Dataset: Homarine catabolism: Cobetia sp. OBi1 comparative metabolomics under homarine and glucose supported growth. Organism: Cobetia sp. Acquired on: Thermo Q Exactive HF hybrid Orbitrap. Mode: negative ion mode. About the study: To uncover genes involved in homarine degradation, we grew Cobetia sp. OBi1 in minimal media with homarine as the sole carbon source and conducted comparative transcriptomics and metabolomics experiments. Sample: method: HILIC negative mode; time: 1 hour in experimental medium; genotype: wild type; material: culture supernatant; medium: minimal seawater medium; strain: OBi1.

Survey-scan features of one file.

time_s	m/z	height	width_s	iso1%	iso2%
1173	200.957	5.8e4	13	-	-
1174	230.105	1.3e5	16	-	-
1174	119.061	1.2e5	14	-	-
1174	136.948	7.0e4	22	-	-
1175	139.937	1.0e5	31	-	-
1175	188.094	6.9e4	24	-	-
1176	227.563	8.8e4	101	-	-
1176	96.019	6.8e4	15	-	-
1176	156.041	6.3e4	23	-	-
1177	61.001	2.8e5	54	-	-
1177	76.003	1.6e5	11	-	-
1177	177.041	9.7e4	11	-	-
1177	190.062	8.6e4	12	-	-
1177	199.074	7.8e4	25	-	-
1177	230.069	7.8e4	13	-	-
1177	206.068	7.7e4	11	-	-
1177	155.046	7.4e4	25	-	-
1177	215.094	7.0e4	13	-	-
1177	164.065	6.7e4	25	-	-
1177	180.041	6.5e4	15	-	-
1177	119.035	6.1e4	9	-	-
1177	153.030	6.1e4	19	-	-
1177	115.050	6.0e4	15	-	-
1177	121.059	6.0e4	32	-	-
1177	259.096	5.8e4	15	-	-
1177	124.040	5.2e4	14	-	-
1178	127.014	5.6e4	22	-	-
1179	126.030	9.6e4	39	-	-
1179	176.058	9.3e4	25	-	-
1179	155.036	8.9e4	15	-	-
1179	182.057	7.3e4	20	-	-
1179	207.089	7.0e4	34	-	-
1179	189.042	6.8e4	9	-	-
1179	246.100	6.5e4	12	-	-
1179	201.089	5.9e4	8	-	-
1179	181.073	5.7e4	16	-	-
1179	160.070	5.3e4	6	-	-
1181	214.081	3.0e5	37	-	-
1181	158.016	5.8e4	23	-	-
1181	172.070	5.2e4	7	-	-
1182	119.024	3.1e5	18	-	-
1182	146.072	2.7e5	12	-	-
1182	210.079	1.8e5	12	-	-
1182	185.083	1.7e5	16	-	-
1182	147.031	1.5e5	14	-	-
1182	205.073	1.5e5	14	-	-
1182	117.020	1.4e5	9	-	-
1182	182.047	1.3e5	8	-	-
1182	169.052	1.2e5	12	-	-
1182	115.029	1.2e5	21	-	-
1182	211.074	1.1e5	15	-	-
1182	220.084	1.1e5	22	-	-
1182	143.036	1.0e5	11	-	-
1182	242.105	9.8e4	24	-	-
1182	255.101	8.4e4	38	-	-
1182	217.073	8.4e4	25	-	-
1182	229.085	8.3e4	24	-	-
1182	258.100	8.2e4	10	-	-
1182	148.062	8.1e4	20	-	-
1182	240.089	7.8e4	23	-	-
1182	170.047	7.8e4	13	-	-
1182	197.083	7.7e4	11	-	-
1182	132.039	7.4e4	40	-	-
1182	284.269	7.3e4	26	-	-
1182	147.056	7.2e4	35	-	-
1182	239.105	7.1e4	24	-	-
1182	135.039	7.0e4	17	-	-
1182	283.638	6.7e4	123	-	-
1182	215.069	6.4e4	16	-	-
1182	158.055	6.4e4	18	-	-
1182	99.008	6.0e4	7	-	-
1182	267.101	6.0e4	12	-	-
1182	223.074	5.9e4	8	-	-
1182	269.117	5.8e4	9	-	-
1182	103.029	5.5e4	11	-	-
1182	138.941	5.5e4	15	-	-
1182	414.847	5.4e4	8	-	-
1182	109.941	2.0e5	87	-	-
1182	276.902	7.7e4	19	-	-
1182	68.024	6.1e4	8	-	-
1182	212.017	5.8e4	7	-	-
1183	126.019	5.4e4	31	-	-
1184	93.017	7.2e4	14	-	-
1184	159.011	6.2e4	16	-	-
1185	144.056	2.6e5	28	-	-
1185	282.112	6.8e4	19	-	-
1185	234.100	5.9e4	8	-	-
1186	61.998	1.9e5	63	-	-
1187	168.041	9.6e4	21	-	-
1188	196.935	6.0e4	7	-	-
1189	79.029	9.5e4	28	-	-
1191	336.869	7.2e4	20	-	-
1191	82.960	5.3e4	5	-	-
1192	176.941	6.1e4	36	-	-
1192	135.035	5.2e4	26	-	-
1194	214.081	3.5e5	28	-	-
1196	192.078	6.7e4	28	-	-
1197	294.904	6.4e4	22	-	-
1197	144.975	5.3e4	23	-	-
1198	204.913	7.6e4	123	-	-
1198	134.985	6.0e4	13	-	-
1199	376.861	7.0e4	61	-	-
1199	218.105	6.2e4	7	-	-
1199	215.069	5.5e4	11	-	-
1199	96.045	5.2e4	5	-	-
1200	392.864	6.7e4	19	-	-
1202	214.082	3.0e5	14	-	-
1202	280.906	8.8e4	41	-	-
1202	93.020	5.3e4	7	-	-
1202	239.088	5.1e4	12	-	-
1203	147.067	4.3e5	31	-	-
1203	90.009	4.2e5	5	-	-
1203	149.046	4.1e5	17	-	-
1203	93.008	4.1e5	4	-	-
1203	177.078	3.8e5	13	-	-
1203	164.046	2.9e5	9	-	-
1203	116.025	2.8e5	24	-	-
1203	174.067	2.5e5	4	-	-
1203	228.089	2.1e5	7	-	-
1203	127.051	2.1e5	9	-	-
1203	123.019	2.0e5	19	-	-
1203	191.057	1.9e5	26	-	-
1203	94.004	1.9e5	6	-	-
1203	134.072	1.7e5	32	-	-
1203	204.089	1.6e5	4	-	-
1203	117.020	1.3e5	18	-	-
1203	176.046	1.3e5	4	-	-
1203	79.029	1.2e5	8	-	-
1203	151.062	1.2e5	22	-	-
1203	217.073	1.1e5	8	-	-
1203	159.031	1.1e5	9	-	-
1203	176.083	1.1e5	52	-	-
1203	167.057	1.0e5	5	-	-
1203	127.014	9.8e4	20	-	-
1203	211.074	9.6e4	14	-	-
1203	188.094	8.6e4	32	-	-
1203	239.105	8.6e4	22	-	-
1203	189.042	8.3e4	11	-	-
1203	119.035	8.3e4	25	-	-
1203	155.036	8.2e4	43	-	-
1203	199.074	8.0e4	25	-	-
1203	84.044	7.4e4	37	-	-
1203	215.094	7.3e4	13	-	-
1203	244.084	7.1e4	12	-	-
1203	139.062	7.0e4	21	-	-
1203	246.100	6.9e4	10	-	-
1203	96.019	6.7e4	12	-	-
1203	257.116	6.7e4	13	-	-
1203	156.041	6.6e4	56	-	-
1203	149.071	6.0e4	13	-	-
1203	259.096	5.9e4	22	-	-
1203	253.085	5.6e4	9	-	-
1204	210.079	1.3e5	17	-	-
1204	203.057	9.9e4	58	-	-
1204	242.105	7.4e4	9	-	-
1204	227.566	7.3e4	6	-	-
1204	160.071	5.2e4	21	-	-
1207	148.062	6.6e4	21	-	-
1207	267.101	5.8e4	11	-	-
1208	65.997	4.3e5	5	-	-
1208	152.046	2.7e5	27	-	-
1208	139.051	2.0e5	10	-	-
1208	85.040	8.6e4	32	-	-
1208	185.046	8.3e4	14	-	-
1208	135.039	6.3e4	36	-	-
1208	172.071	5.6e4	15	-	-
1208	153.066	5.3e4	9	-	-
1209	136.948	8.0e4	14	-	-
1209	200.957	5.3e4	18	-	-
1210	276.902	5.6e4	9	-	-
1211	212.018	6.5e4	9	-	-
1212	392.865	6.9e4	5	-	-
1212	244.906	5.6e4	20	-	-
1213	188.058	1.9e5	8	-	-
1213	93.045	7.6e4	47	-	-
1213	294.904	7.4e4	15	-	-
1213	99.055	7.4e4	28	-	-
1213	116.959	5.8e4	45	-	-
1214	137.035	3.1e5	31	-	-
1214	173.047	2.2e5	12	-	-
1214	135.030	2.0e5	5	-	-
1214	108.056	1.6e5	13	-	-
1214	207.089	1.0e5	7	-	-
1214	199.062	9.3e4	17	-	-
1214	190.062	8.9e4	15	-	-
1214	172.051	8.8e4	18	-	-
1214	229.085	7.9e4	23	-	-
1214	226.074	7.8e4	17	-	-
1214	153.030	7.5e4	13	-	-
1214	95.060	7.3e4	26	-	-
1214	181.073	7.3e4	24	-	-
1214	147.056	7.0e4	14	-	-
1214	189.042	6.7e4	10	-	-
1214	61.027	6.7e4	34	-	-
1214	221.068	5.7e4	12	-	-
1215	218.068	9.3e4	47	-	-
1215	220.084	9.0e4	21	-	-
1215	235.122	8.8e4	151	-	-
1215	123.030	8.5e4	24	-	-
1215	234.100	7.7e4	10	-	-
